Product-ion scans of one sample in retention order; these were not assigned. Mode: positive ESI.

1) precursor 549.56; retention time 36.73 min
vs [over 70%]: [540.799]
m [10 to 30%]: [414.859 532.467 541.435]
w [up to 10%]: [377.833 399.784 406.111 475.054]

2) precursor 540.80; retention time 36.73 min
vs [over 70%]: [406.181 414.757]
s [30 to 70%]: [221.129]
m [10 to 30%]: [176.950 199.048 243.120 264.950 340.962 377.653 385.240 396.910 415.402 496.787 520.252]
w [up to 10%]: [161.117 297.138 309.073 334.129 356.291 384.415 399.656 403.422 503.389 517.046 518.940]

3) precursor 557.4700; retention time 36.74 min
vs [over 70%]: [548.748]
s [30 to 70%]: [436.863]
m [10 to 30%]: [363.742 540.463]
w [up to 10%]: [221.146 295.700 319.782 341.777 428.094 428.768 505.037 526.982 549.412]

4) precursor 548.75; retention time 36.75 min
vs [over 70%]: [221.141 428.196 436.731]
m [10 to 30%]: [176.951 199.134 243.132 264.941 273.694 313.153 357.100 363.675 375.243 397.193 437.336 504.875 520.363]
w [up to 10%]: [272.695 287.133 309.249 319.780 339.876 353.256 370.956 383.991 419.031 430.119 503.481 518.035]

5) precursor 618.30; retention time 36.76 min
vs [over 70%]: [441.975 515.858 575.880]
m [10 to 30%]: [443.067 531.951 533.890 599.379]
w [up to 10%]: [352.909 355.867 473.652 516.945 533.023 556.905 559.153 559.924 563.618 576.888 600.457]

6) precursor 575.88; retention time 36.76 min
vs [over 70%]: [442.034]
m [10 to 30%]: [515.799 533.822]
w [up to 10%]: [442.964 516.919 533.164 558.967]

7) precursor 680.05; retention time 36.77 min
vs [over 70%]: [626.815 661.368]
s [30 to 70%]: [660.583 662.397]
m [10 to 30%]: [486.997 567.018 618.333 619.005 623.099 634.480 635.157 637.250 643.227 645.066 653.825 663.258 669.850]
w [up to 10%]: [450.311 486.089 494.433 541.071 585.325 592.335 603.647 631.348 642.324 651.620 664.165]

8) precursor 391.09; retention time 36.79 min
vs [over 70%]: [148.910]
s [30 to 70%]: [279.020]
m [10 to 30%]: [166.905 260.714 371.978]
w [up to 10%]: [112.886]

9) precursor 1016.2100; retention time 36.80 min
vs [over 70%]: [495.368]
s [30 to 70%]: [285.192 513.013]
m [10 to 30%]: [512.161]
w [up to 10%]: [313.301 674.579 997.541]

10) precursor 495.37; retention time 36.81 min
vs [over 70%]: [211.193]
m [10 to 30%]: [137.060 151.104 193.117]
w [up to 10%]: [183.040 221.095 239.182 269.270]

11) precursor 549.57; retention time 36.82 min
vs [over 70%]: [540.846]
m [10 to 30%]: [414.883 532.466]
w [up to 10%]: [355.838 377.858 399.810 406.210 475.123 518.978]

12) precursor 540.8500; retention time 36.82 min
vs [over 70%]: [406.267]
s [30 to 70%]: [221.027 414.675]
m [10 to 30%]: [177.048 199.109 243.116 265.052 355.828 385.081 496.859 518.919 520.409]
w [up to 10%]: [309.044 341.139 353.028 362.193 377.670 392.751 397.198 415.317 421.706]

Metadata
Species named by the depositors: Uncultured marine microbial community
Mass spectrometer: LTQ
Run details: setting: water column depth 140 m; method: positive ionization, LTQ; material: marine particulate organic matter; extract: intact polar lipids
Study: Intact Polar Lipids from Marine Particulate Org Surface
Accession: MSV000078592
